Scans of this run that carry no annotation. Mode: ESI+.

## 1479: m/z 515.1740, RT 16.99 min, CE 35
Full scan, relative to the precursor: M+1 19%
203.140:22 335.206:72 353.164:61 369.149:999

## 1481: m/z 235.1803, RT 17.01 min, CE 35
86.074:999

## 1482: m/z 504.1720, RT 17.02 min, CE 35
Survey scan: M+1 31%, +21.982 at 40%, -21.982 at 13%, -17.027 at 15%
324.141:999 342.034:999 352.166:80 422.707:245 423.500:61 455.141:71 458.146:210 466.481:259 468.043:69 474.122:83 486.063:461 487.179:228 492.963:68 495.050:92

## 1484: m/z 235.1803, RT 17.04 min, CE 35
86.096:999

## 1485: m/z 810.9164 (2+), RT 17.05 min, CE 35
665.910:166 680.028:792 680.976:69 722.708:198 727.753:86 736.363:999 736.999:715 788.099:301 793.573:107 994.465:72 1065.468:112 1164.491:280 1165.568:142 1221.557:114

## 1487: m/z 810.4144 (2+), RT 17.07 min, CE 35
666.041:125 679.801:273 680.471:276 722.626:138 727.695:69 736.578:999 737.447:92 788.160:187 793.279:69 1065.519:68 1066.465:45 1164.515:176 1165.551:101 1221.521:72

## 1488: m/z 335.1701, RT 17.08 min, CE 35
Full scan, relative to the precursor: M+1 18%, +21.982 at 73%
119.082:85 125.124:39 137.082:513 154.982:571 168.055:28 172.967:999 249.147:25 254.119:33 275.133:44 281.093:27 289.109:56 299.167:25 316.909:141 326.229:53

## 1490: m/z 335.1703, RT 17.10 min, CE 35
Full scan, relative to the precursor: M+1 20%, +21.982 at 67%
109.114:68 125.139:34 137.093:533 154.974:583 173.045:999 254.127:25 275.080:24 289.041:24 299.095:31 317.001:104 326.141:48

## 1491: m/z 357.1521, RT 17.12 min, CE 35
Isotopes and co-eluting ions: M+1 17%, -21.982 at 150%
185.064:72 195.128:70 237.195:40 289.107:65 311.342:27 327.153:999 339.227:61

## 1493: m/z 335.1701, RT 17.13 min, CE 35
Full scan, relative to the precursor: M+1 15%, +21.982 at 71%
95.109:22 109.106:68 125.106:32 137.073:464 155.040:552 173.032:999 254.191:44 275.133:25 281.152:24 289.089:22 299.085:29 317.127:127 326.117:45

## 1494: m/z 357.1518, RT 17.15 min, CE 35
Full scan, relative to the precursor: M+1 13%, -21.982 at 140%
185.074:59 195.121:73 237.105:30 289.155:24 327.253:999 339.057:39

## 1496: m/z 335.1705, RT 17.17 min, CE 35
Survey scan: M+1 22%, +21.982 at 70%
107.078:20 119.148:92 125.103:46 137.097:560 154.983:632 173.069:999 254.138:41 275.187:24 289.131:26 299.097:24 317.040:147 326.162:41

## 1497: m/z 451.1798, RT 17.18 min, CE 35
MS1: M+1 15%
305.189:999 306.181:30

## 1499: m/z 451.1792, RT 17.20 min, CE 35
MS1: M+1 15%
305.126:999 306.208:20

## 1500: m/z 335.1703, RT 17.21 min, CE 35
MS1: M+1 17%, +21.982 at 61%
119.090:93 125.070:33 137.070:534 155.067:583 172.980:999 254.165:36 263.179:21 275.216:37 289.117:34 299.045:37 316.962:172 326.027:81

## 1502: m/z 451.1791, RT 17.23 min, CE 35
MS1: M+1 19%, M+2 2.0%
305.149:999 306.260:30

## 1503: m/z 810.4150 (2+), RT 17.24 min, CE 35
666.151:246 679.863:529 680.545:364 722.406:124 723.028:126 727.699:70 736.359:999 736.989:685 788.119:307 793.195:126 1065.514:129 1164.535:270 1165.536:146 1221.543:117

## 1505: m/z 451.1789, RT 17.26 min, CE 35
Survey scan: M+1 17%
305.181:999 306.172:32

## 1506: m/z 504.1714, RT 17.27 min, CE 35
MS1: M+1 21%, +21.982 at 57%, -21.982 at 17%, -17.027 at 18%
306.332:106 324.109:988 342.070:999 369.078:132 394.412:74 413.908:160 422.494:208 458.049:71 466.498:182 468.114:87 474.100:97 486.029:471 487.178:674 494.870:103

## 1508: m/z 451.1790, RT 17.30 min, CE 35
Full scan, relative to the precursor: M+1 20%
305.166:999 306.163:28

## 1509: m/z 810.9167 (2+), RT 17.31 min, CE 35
666.098:133 679.834:315 680.503:218 722.649:122 727.748:47 736.551:999 737.413:112 787.871:121 788.627:94 793.657:79 1065.484:72 1164.505:188 1165.552:109 1221.540:67

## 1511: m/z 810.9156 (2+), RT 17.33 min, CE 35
666.041:145 680.070:528 722.385:86 723.090:86 727.721:58 736.573:999 737.440:67 787.886:112 788.533:107 793.488:63 1065.460:78 1164.511:172 1165.535:90 1221.547:68

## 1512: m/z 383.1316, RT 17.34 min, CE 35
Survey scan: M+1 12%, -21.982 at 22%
221.095:126 314.971:36 337.196:20 353.137:999 365.138:29

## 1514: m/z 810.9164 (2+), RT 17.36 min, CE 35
666.076:125 680.045:495 722.600:137 727.687:51 736.631:999 788.113:167 793.568:71 994.477:37 1065.557:76 1066.511:34 1164.537:154 1165.539:85 1221.557:67 1222.577:41

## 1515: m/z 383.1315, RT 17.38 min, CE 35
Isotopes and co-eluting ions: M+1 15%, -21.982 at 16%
221.080:190 315.029:61 353.174:999 354.248:28 365.187:39

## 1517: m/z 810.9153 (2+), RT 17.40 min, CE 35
666.089:214 679.875:559 680.491:326 722.682:223 727.664:86 736.388:999 736.997:742 788.127:277 793.142:139 994.483:69 1065.438:122 1164.522:290 1165.573:156 1221.555:131

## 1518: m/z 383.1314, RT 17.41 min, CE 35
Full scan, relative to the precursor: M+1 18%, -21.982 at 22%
185.107:29 205.147:21 221.173:210 314.052:24 315.052:66 353.157:999 354.136:27 365.148:38

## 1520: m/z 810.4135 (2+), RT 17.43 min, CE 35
666.155:134 679.836:311 680.537:233 722.637:138 727.707:46 736.574:999 737.481:78 788.140:184 793.616:54 994.501:49 1065.436:72 1164.487:173 1165.535:97 1221.571:74

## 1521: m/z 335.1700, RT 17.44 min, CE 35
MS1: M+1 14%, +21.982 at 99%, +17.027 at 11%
109.131:46 119.114:64 137.120:512 154.982:446 173.002:999 203.074:95 245.216:58 254.102:44 275.168:57 286.954:78 289.053:50 305.173:107 317.036:605 326.052:141

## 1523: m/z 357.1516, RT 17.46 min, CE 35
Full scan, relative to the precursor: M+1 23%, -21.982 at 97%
177.096:68 185.012:45 195.180:198 201.098:84 203.106:999 237.178:24 276.126:25 327.155:148 339.203:72 348.209:21

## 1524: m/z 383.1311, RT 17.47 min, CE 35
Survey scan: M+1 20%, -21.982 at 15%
185.124:30 203.221:27 221.166:143 315.044:47 353.211:999 354.253:27 365.121:30

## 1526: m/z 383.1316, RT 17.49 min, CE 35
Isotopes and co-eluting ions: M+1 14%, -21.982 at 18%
221.191:177 315.012:57 353.127:999 354.156:32 365.091:37

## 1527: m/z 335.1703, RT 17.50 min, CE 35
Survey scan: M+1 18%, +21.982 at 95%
109.149:41 125.148:46 137.115:473 155.062:445 173.030:999 203.125:76 204.869:37 254.206:34 287.062:124 289.176:66 299.143:92 305.084:120 317.050:587 326.091:78

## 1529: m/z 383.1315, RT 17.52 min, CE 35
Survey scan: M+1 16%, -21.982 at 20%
205.132:23 221.115:109 315.076:33 353.134:999

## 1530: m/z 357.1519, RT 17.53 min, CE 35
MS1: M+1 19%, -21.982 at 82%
177.183:98 185.113:44 195.166:205 201.062:105 203.122:999 237.189:27 327.253:114 339.105:77

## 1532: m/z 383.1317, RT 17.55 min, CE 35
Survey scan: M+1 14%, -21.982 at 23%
221.095:126 315.023:37 353.230:999 354.152:35 365.199:20

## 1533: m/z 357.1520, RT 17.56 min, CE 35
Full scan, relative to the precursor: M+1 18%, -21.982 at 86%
177.163:67 185.090:25 195.090:176 201.100:72 203.040:999 237.158:33 327.230:62 339.274:92

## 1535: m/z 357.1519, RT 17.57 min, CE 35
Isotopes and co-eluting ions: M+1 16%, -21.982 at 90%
177.140:84 185.147:42 195.168:259 201.099:73 203.096:999 237.056:31 327.067:48 339.183:81

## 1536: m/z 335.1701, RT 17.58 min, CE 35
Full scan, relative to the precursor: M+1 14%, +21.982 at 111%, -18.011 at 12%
119.073:85 137.178:607 155.049:524 172.960:999 203.090:100 235.178:66 236.064:70 275.217:77 287.260:148 289.178:112 299.037:97 305.053:276 317.049:819 325.944:134

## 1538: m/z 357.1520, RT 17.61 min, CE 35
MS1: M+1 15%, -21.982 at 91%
177.174:74 185.103:26 195.172:223 201.084:86 203.077:999 237.145:26 266.942:24 297.250:24 327.265:130 339.185:99

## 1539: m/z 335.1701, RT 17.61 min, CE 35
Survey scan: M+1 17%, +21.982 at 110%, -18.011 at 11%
119.096:47 154.994:457 173.055:999 203.142:92 244.975:58 254.054:55 261.283:59 287.143:161 289.081:109 291.282:72 299.116:59 305.177:258 317.066:739 326.188:66

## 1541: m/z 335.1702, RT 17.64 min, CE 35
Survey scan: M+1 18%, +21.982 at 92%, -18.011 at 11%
95.100:27 109.139:67 119.144:86 137.161:481 155.115:430 173.034:999 202.856:23 263.053:21 287.097:51 289.117:62 299.143:45 305.190:63 316.999:340

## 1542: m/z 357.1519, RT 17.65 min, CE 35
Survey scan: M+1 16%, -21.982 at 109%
177.143:113 185.176:41 195.191:194 201.041:158 203.153:999 237.203:38 267.043:20 297.081:36 327.281:151 339.171:108

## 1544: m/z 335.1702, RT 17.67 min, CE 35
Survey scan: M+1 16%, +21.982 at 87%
125.053:48 137.105:538 155.049:531 173.008:999 263.162:20 287.146:26 289.166:41 299.178:45 305.106:46 316.989:318

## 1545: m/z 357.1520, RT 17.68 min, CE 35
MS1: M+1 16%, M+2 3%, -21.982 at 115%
177.054:93 185.127:53 195.192:291 201.057:144 203.080:999 237.212:38 297.116:23 327.258:205 339.143:138

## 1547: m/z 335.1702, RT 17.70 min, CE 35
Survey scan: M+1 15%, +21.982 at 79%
119.024:53 137.141:452 155.013:483 173.037:999 203.132:111 274.909:45 287.099:39 289.190:109 299.245:45 305.086:138 306.958:28 317.060:692 321.139:34 326.361:41

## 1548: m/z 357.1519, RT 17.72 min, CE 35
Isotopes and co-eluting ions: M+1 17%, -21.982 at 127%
177.118:98 185.151:75 195.159:377 201.090:197 203.113:999 237.133:35 267.192:27 297.063:23 327.241:333 339.172:389

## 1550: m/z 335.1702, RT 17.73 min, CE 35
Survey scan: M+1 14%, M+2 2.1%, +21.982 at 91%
136.996:185 155.095:263 173.057:564 203.054:163 205.064:36 254.069:42 275.151:107 281.211:48 289.138:186 305.048:67 307.148:52 317.087:999 318.321:37 326.023:111

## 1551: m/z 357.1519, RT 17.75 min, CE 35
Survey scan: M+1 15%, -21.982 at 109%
177.186:203 179.176:42 185.099:89 195.154:944 201.097:199 203.144:999 237.255:120 295.298:30 297.040:53 299.066:36 325.107:51 327.193:466 339.210:990 348.243:26

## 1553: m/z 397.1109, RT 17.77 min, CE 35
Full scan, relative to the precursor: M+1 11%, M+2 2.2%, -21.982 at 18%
185.056:139 191.104:127 203.117:537 217.111:999 235.028:390 349.240:40 353.204:196 379.193:632

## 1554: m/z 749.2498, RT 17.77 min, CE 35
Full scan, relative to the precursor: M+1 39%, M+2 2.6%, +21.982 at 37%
252.990:116 355.174:249 356.140:219 357.159:104 365.230:63 373.098:999 374.118:856 375.127:837 569.175:62 611.146:69 633.441:68 703.448:69 713.492:64 731.201:427

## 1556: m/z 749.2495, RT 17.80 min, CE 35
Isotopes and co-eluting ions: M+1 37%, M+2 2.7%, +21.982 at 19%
356.107:74 373.129:851 374.183:999 375.144:797 377.023:97 470.972:67 575.417:101 586.410:66 593.450:160 611.233:150 633.700:121 651.179:168 703.212:61 731.220:472

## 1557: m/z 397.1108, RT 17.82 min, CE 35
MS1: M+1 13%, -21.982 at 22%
185.140:163 191.063:127 203.133:614 217.130:999 235.141:435 349.183:43 353.145:216 379.122:701

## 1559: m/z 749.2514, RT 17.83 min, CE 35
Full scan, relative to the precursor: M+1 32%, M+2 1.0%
357.225:195 372.171:265 373.295:399 374.357:999 375.125:257 377.371:400 559.243:185 593.257:174 608.311:197 611.234:990 689.461:257 703.422:377 705.505:175 731.255:865

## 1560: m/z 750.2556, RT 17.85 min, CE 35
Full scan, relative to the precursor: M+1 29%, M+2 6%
324.777:660 357.064:975 358.018:449 373.246:370 375.865:547 377.155:401 518.700:767 536.623:805 568.769:462 586.465:545 699.297:380 730.336:502 731.321:999 732.154:435

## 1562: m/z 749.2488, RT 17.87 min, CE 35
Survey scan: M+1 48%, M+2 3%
286.251:342 357.130:303 373.173:450 374.185:431 377.140:541 557.011:999 578.313:314 587.118:502 612.041:739 633.503:310 651.380:969 688.450:689 703.487:494 731.501:787

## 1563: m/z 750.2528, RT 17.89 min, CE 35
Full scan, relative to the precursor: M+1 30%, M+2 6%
325.132:307 339.074:385 356.791:708 373.988:272 375.811:357 447.202:308 500.774:256 536.666:999 568.450:375 569.164:451 586.331:580 651.194:348 730.592:392 731.667:265

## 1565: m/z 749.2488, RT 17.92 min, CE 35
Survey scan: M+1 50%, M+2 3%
339.085:255 359.343:197 374.778:726 498.934:621 537.073:396 556.364:195 565.390:203 587.370:485 611.030:194 671.397:197 687.133:207 699.880:999 713.307:464 732.100:202

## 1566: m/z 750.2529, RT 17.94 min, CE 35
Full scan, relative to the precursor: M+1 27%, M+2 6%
339.169:141 357.220:120 374.690:999 407.754:87 447.216:278 536.757:696 568.641:140 569.479:179 585.391:80 586.559:106 635.308:107 651.194:95 712.971:200 731.102:174

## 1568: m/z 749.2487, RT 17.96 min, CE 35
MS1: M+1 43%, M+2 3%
296.240:546 377.380:310 436.350:240 463.465:364 491.739:544 569.123:469 586.975:786 611.214:374 627.298:455 634.376:512 651.300:778 703.268:999 727.435:975 731.412:770

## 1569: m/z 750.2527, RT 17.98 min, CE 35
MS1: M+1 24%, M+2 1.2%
356.816:169 358.034:249 374.118:493 374.849:999 375.658:174 447.139:454 518.803:305 536.692:552 537.854:148 568.854:322 586.637:255 730.493:170 731.484:176 732.581:150

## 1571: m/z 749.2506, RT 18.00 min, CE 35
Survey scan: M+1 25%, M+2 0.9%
261.040:326 339.210:999 377.091:237 406.897:238 452.098:224 508.039:267 609.252:226 633.435:344 650.630:294 677.744:409 694.534:391 713.276:265 727.426:240 730.973:948

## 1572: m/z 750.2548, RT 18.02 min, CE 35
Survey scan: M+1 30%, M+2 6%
324.906:258 339.125:95 356.805:252 374.151:335 374.841:999 375.744:192 447.229:177 500.841:84 518.838:189 536.689:446 568.942:152 586.255:178 730.521:79 731.174:359

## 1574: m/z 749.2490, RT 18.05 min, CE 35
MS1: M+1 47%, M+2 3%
357.150:244 374.858:188 387.040:175 523.124:264 525.280:264 586.755:512 591.463:233 688.568:427 693.178:458 721.423:999 727.804:338 730.767:289 734.764:188 736.819:322

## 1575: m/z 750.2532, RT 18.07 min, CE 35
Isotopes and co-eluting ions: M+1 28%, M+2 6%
324.951:149 339.082:216 356.713:308 374.237:234 374.838:999 375.818:115 447.190:87 518.996:233 536.746:394 550.824:87 569.013:92 586.567:189 730.655:90 733.115:95

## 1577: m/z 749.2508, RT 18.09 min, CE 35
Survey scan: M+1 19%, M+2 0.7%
335.155:353 356.995:458 374.699:616 536.677:202 555.477:159 572.282:190 591.439:490 607.384:190 616.218:196 623.157:211 659.562:224 663.394:176 729.911:435 731.039:999

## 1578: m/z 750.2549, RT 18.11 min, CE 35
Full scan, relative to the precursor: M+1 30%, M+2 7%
339.047:105 356.922:288 374.806:999 375.784:137 447.178:118 519.075:109 519.970:81 536.734:266 537.559:91 568.796:143 569.586:138 586.728:274 712.872:111 732.352:81

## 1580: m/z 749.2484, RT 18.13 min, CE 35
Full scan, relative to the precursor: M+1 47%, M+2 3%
339.312:784 365.137:358 371.014:285 374.310:999 536.883:441 556.918:170 577.646:282 587.491:275 629.546:219 651.604:294 689.546:386 712.214:292 713.247:196 721.398:261

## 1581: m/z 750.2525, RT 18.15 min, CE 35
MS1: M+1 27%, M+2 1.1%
325.078:126 339.094:196 356.845:372 358.088:106 374.050:161 374.787:999 375.927:98 447.196:191 536.697:298 537.744:144 568.836:129 569.667:172 586.616:174 733.292:143

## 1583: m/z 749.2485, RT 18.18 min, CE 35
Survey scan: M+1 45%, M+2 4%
291.038:382 356.838:341 373.359:334 386.389:669 536.825:437 590.463:771 611.047:506 617.490:475 625.480:999 650.996:885 689.165:446 703.039:348 705.562:386 730.788:690

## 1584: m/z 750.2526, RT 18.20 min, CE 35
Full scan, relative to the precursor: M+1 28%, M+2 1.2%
356.880:233 374.663:999 447.151:278 518.865:104 536.875:313 568.870:215 571.357:108 586.086:122 586.994:96 635.474:103 705.329:136 731.078:256 732.414:134 733.236:457

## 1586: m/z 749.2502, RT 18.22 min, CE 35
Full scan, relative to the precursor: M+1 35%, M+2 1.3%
339.147:195 357.224:207 374.259:478 375.175:346 377.317:494 481.078:262 569.080:265 587.207:257 591.945:617 597.229:298 611.222:350 699.484:363 703.255:460 731.183:999

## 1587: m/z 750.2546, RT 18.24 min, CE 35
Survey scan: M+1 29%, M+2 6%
356.350:328 373.107:200 374.327:999 375.178:544 536.888:564 568.702:241 571.215:380 592.095:193 634.213:177 705.189:269 712.913:183 731.091:899 732.313:394 733.207:665

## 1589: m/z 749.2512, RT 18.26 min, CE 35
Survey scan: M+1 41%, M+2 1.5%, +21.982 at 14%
356.116:83 373.094:126 374.276:299 375.264:370 464.352:121 587.183:254 591.122:85 651.208:86 666.884:82 699.851:216 703.099:150 712.471:109 713.337:170 731.278:999

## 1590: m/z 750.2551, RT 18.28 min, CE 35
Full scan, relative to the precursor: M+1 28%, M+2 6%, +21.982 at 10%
373.067:309 374.206:135 375.142:391 571.220:132 587.183:180 588.079:147 592.299:181 610.193:145 651.229:144 705.047:204 714.146:182 731.165:999 732.147:197 733.068:401

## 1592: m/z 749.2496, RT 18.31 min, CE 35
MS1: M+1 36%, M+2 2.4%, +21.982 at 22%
355.252:251 356.219:247 373.236:999 374.221:777 374.957:320 464.134:135 562.192:149 587.258:210 591.163:146 592.120:219 609.261:145 703.182:259 730.424:463 731.191:897

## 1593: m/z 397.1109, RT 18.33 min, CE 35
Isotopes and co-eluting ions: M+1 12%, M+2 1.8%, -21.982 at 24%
173.158:22 185.117:178 191.164:112 203.142:571 217.061:999 235.053:411 349.198:32 353.174:219 379.141:658

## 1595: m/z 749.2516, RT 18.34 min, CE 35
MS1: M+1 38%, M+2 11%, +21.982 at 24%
357.123:117 373.128:839 374.173:539 375.152:304 444.456:164 536.176:102 569.237:118 587.237:230 592.261:113 596.629:126 609.107:173 712.703:110 730.364:235 731.123:999

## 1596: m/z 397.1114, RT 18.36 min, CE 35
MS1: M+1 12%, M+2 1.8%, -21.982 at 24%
185.142:146 191.073:127 203.047:608 217.106:999 235.070:454 337.139:25 349.071:30 353.177:249 379.097:677

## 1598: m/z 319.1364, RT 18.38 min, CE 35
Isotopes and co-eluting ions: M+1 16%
157.130:999 185.034:52

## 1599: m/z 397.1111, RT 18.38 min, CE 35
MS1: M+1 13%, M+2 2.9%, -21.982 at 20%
185.098:167 191.208:126 203.085:623 217.118:999 235.045:418 349.054:57 353.200:248 369.266:40 379.184:686

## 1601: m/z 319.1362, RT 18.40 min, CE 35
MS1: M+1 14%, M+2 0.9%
157.069:999 158.158:21 185.095:71

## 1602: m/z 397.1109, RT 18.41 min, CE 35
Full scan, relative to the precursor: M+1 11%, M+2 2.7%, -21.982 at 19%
185.101:164 191.121:122 203.063:579 217.101:999 235.047:441 349.209:49 353.142:244 369.177:54 379.127:716

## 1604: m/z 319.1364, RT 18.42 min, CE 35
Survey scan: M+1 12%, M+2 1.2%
157.133:999 185.126:54

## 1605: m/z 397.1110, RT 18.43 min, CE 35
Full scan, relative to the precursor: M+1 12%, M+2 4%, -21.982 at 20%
185.053:163 191.068:120 203.137:644 217.045:999 235.072:486 349.213:45 353.224:290 365.233:21 369.235:67 379.193:687

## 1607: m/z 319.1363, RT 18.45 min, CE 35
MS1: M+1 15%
157.071:999 185.132:58 199.167:21

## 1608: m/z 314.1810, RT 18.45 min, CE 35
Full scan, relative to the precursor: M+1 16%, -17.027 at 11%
135.082:999 295.956:49 296.793:206

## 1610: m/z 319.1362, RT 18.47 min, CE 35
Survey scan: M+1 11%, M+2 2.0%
157.094:999 185.014:69

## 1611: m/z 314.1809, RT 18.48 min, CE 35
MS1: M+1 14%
135.081:999 286.032:20

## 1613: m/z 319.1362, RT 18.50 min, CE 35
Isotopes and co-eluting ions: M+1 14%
157.130:999 185.121:61 301.271:22

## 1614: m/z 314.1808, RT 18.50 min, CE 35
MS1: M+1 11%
117.154:22 135.094:999 248.027:24 286.065:28 295.843:35

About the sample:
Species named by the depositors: Eucommia ulmoides
MS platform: LTQ-FT (Thermo Fisher Scientific)
Run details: isolate: KDRI2022_SE33_EU0001; tissue: leaf; organism: Eucommia ulmoides
Study: Eucommia ulmoides leaf metabolite analysis
